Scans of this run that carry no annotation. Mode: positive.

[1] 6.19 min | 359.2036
"MZ","Intensity %"
"287.1818","0.6"
"359.2022","100.0"

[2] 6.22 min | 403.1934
"MZ","Intensity %"
"270.2073","0.5"
"331.2079","1.9"
"403.1894","100.0"

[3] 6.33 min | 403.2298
"MZ","Intensity %"
"256.1886","2.0"
"257.1927","0.6"
"331.2086","0.5"
"403.2311","100.0"

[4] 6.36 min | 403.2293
"MZ","Intensity %"
"256.1891","0.8"
"403.2311","100.0"

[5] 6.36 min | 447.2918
"MZ","Intensity %"
"447.2168","16.3"
"447.2940","100.0"

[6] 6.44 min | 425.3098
"MZ","Intensity %"
"66.0056","2.9"
"84.8764","3.2"
"135.1623","3.6"
"157.8288","5.0"
"232.0619","3.9"
"279.9970","3.4"
"285.2800","3.7"
"425.3062","100.0"

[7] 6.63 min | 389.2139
"MZ","Intensity %"
"388.0308","2.5"
"388.1104","2.7"
"389.0330","5.6"
"389.1268","6.7"
"389.2120","100.0"

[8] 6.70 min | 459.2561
"MZ","Intensity %"
"387.2336","34.4"
"459.2535","100.0"

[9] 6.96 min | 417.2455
"MZ","Intensity %"
"143.1172","0.8"
"345.2231","5.1"
"346.2260","0.7"
"417.2491","100.0"

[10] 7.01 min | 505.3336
"MZ","Intensity %"
"505.2595","14.4"
"505.3340","100.0"
"505.4251","2.7"

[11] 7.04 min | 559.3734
"MZ","Intensity %"
"170.1521","0.6"
"523.3455","1.1"
"524.3500","0.8"
"541.3610","22.1"
"542.3642","13.3"
"559.3716","100.0"

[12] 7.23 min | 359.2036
"MZ","Intensity %"
"116.0699","2.2"
"240.2311","0.6"
"359.2016","100.0"

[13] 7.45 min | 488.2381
"MZ","Intensity %"
"126.0906","6.8"
"257.0912","11.4"
"258.0747","3.7"
"289.1154","7.8"
"290.1019","3.3"
"299.1006","6.7"
"331.1254","9.2"
"363.1532","80.9"
"456.2040","3.5"
"488.2366","100.0"

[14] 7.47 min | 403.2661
"MZ","Intensity %"
"359.1802","0.8"
"371.1458","0.8"
"385.2052","0.6"
"403.2623","100.0"

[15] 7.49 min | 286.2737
"MZ","Intensity %"
"285.0695","3.5"
"286.0685","10.4"
"286.2728","100.0"

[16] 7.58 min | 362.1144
"MZ","Intensity %"
"361.0020","32.0"
"361.1001","74.8"
"362.0132","100.0"
"362.1000","83.6"
"362.2052","17.0"
"362.3030","6.9"

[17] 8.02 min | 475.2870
"MZ","Intensity %"
"455.9962","0.5"
"475.2848","100.0"

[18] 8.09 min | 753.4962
"MZ","Intensity %"
"664.3643","0.5"
"753.4930","100.0"

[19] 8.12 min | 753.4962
"MZ","Intensity %"
"108.9477","0.6"
"753.4938","100.0"

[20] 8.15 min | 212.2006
"MZ","Intensity %"
"170.1535","0.7"
"212.2007","100.0"

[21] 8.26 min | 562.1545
"MZ","Intensity %"
"117.0544","100.0"
"118.0765","34.2"
"389.4202","29.2"
"551.9918","69.5"

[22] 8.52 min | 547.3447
"MZ","Intensity %"
"547.3430","100.0"

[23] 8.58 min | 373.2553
"MZ","Intensity %"
"95.0847","1.2"
"295.1672","1.0"
"313.1767","1.2"
"337.2140","1.2"
"341.1711","1.1"
"341.2099","1.7"
"355.1838","1.0"
"355.2228","1.8"
"355.2608","1.9"
"373.2514","100.0"

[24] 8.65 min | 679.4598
"MZ","Intensity %"
"679.4580","100.0"

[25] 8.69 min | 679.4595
"MZ","Intensity %"
"679.4572","100.0"

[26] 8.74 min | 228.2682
"MZ","Intensity %"
"201.1268","0.5"
"228.2679","100.0"

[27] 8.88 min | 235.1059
"MZ","Intensity %"
"111.0531","19.2"
"129.0637","0.7"
"151.0385","51.6"
"152.0418","2.6"
"235.1054","100.0"

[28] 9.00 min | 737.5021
"MZ","Intensity %"
"737.4996","100.0"

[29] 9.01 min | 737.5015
"MZ","Intensity %"
"737.4999","100.0"
"737.6135","3.2"
"737.6626","3.1"

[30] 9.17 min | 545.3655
"MZ","Intensity %"
"503.3188","0.8"
"545.3641","100.0"

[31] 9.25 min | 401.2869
"MZ","Intensity %"
"283.2620","13.7"
"401.2856","100.0"

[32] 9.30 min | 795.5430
"MZ","Intensity %"
"795.5412","100.0"
"795.6699","3.6"
"795.7234","3.7"

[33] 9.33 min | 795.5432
"MZ","Intensity %"
"795.5410","100.0"

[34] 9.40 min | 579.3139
"MZ","Intensity %"
"272.2593","0.7"
"579.3123","100.0"

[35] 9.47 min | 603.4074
"MZ","Intensity %"
"603.4056","100.0"

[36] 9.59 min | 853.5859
"MZ","Intensity %"
"853.5822","100.0"
"853.7199","4.1"
"853.7866","3.8"

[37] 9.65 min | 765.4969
"MZ","Intensity %"
"765.4948","100.0"

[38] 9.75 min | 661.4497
"MZ","Intensity %"
"619.3981","0.6"
"661.4474","100.0"

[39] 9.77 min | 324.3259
"MZ","Intensity %"
"323.9993","1.9"
"324.0923","19.5"
"324.1939","3.7"
"324.2303","2.9"
"324.3246","100.0"

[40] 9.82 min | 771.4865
"MZ","Intensity %"
"771.4836","100.0"
"771.6035","3.3"
"771.6583","3.0"

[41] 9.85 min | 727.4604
"MZ","Intensity %"
"727.4578","100.0"
"727.6183","3.0"

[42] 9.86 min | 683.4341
"MZ","Intensity %"
"683.4309","100.0"
"683.5770","2.7"

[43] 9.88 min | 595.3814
"MZ","Intensity %"
"595.3793","100.0"

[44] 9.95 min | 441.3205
"MZ","Intensity %"
"78.0266","24.0"
"115.1127","24.7"
"146.0350","24.0"
"168.2184","23.0"
"219.1172","27.0"
"404.8253","25.9"
"405.6883","24.4"
"428.4510","26.7"
"431.9967","100.0"
"433.0034","46.2"

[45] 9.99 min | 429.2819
"MZ","Intensity %"
"429.2722","100.0"
"429.3294","77.1"

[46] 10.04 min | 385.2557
"MZ","Intensity %"
"134.0806","2.0"
"353.2489","1.5"
"354.2499","0.6"
"368.3866","0.6"
"385.2554","100.0"

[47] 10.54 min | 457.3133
"MZ","Intensity %"
"457.2995","100.0"
"457.3465","55.1"
"457.4270","3.3"

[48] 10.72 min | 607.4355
"MZ","Intensity %"
"121.1004","26.6"
"147.1163","27.0"
"161.1317","36.9"
"173.1322","26.2"
"175.1472","27.8"
"241.1943","26.2"
"257.1892","32.5"
"259.2051","29.1"
"515.3855","27.0"
"607.4417","100.0"

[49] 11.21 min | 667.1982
"MZ","Intensity %"
"121.1001","2.4"
"243.1182","3.2"
"311.2930","100.0"
"312.2966","22.5"
"520.1291","67.6"
"521.1294","2.8"
"552.1516","2.4"
"608.1745","2.5"
"635.1594","3.6"
"667.1964","16.3"

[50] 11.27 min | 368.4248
"MZ","Intensity %"
"367.0991","1.8"
"368.0609","2.9"
"368.1077","28.6"
"368.2943","4.0"
"368.3398","4.1"
"368.4237","100.0"

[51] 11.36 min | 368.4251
"MZ","Intensity %"
"367.0973","1.2"
"368.0590","2.2"
"368.1058","16.2"
"368.2945","2.9"
"368.4236","100.0"

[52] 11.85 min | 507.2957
"MZ","Intensity %"
"57.0382","39.6"
"95.0846","68.8"
"143.0097","100.0"
"171.9246","45.3"
"188.7980","43.7"
"205.8268","54.2"
"273.1834","39.3"
"398.8289","59.0"
"475.3587","54.3"
"503.9947","39.9"

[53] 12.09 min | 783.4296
"MZ","Intensity %"
"201.9371","1.3"
"218.1024","1.3"
"270.9846","10.4"
"273.1788","8.6"
"288.9948","2.3"
"329.0277","4.8"
"555.2178","100.0"
"555.3260","3.0"
"556.2130","2.5"
"783.4238","43.9"

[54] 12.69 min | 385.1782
"MZ","Intensity %"
"142.9655","0.5"
"186.1395","0.8"
"385.1773","100.0"

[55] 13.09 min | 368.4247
"MZ","Intensity %"
"367.0973","0.8"
"368.1073","11.0"
"368.4233","100.0"

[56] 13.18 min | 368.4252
"MZ","Intensity %"
"367.0961","1.2"
"368.1071","12.8"
"368.3383","2.8"
"368.4237","100.0"

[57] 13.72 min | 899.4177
"MZ","Intensity %"
"61.9562","9.2"
"220.8169","6.2"
"273.1780","8.8"
"282.8542","5.9"
"369.0573","5.7"
"514.4019","5.7"
"555.2175","65.7"
"603.2148","43.9"
"711.0122","6.3"
"831.4236","100.0"

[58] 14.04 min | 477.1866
"MZ","Intensity %"
"119.0090","4.2"
"411.1265","13.7"
"419.7900","4.2"
"431.1531","32.6"
"449.1633","100.0"
"453.1756","6.2"
"454.1674","43.3"
"472.1788","36.3"
"473.1957","11.8"
"477.1833","17.0"

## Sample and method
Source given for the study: environmental samples
Instrument: LTQ Orbitrap Elite
Latitude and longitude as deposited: 32.58 N, 117.14 W
Setting: pier ocean water
Material: seawater or river water
Extract: PPL solid-phase extraction
Site: Imperial Beach
Method: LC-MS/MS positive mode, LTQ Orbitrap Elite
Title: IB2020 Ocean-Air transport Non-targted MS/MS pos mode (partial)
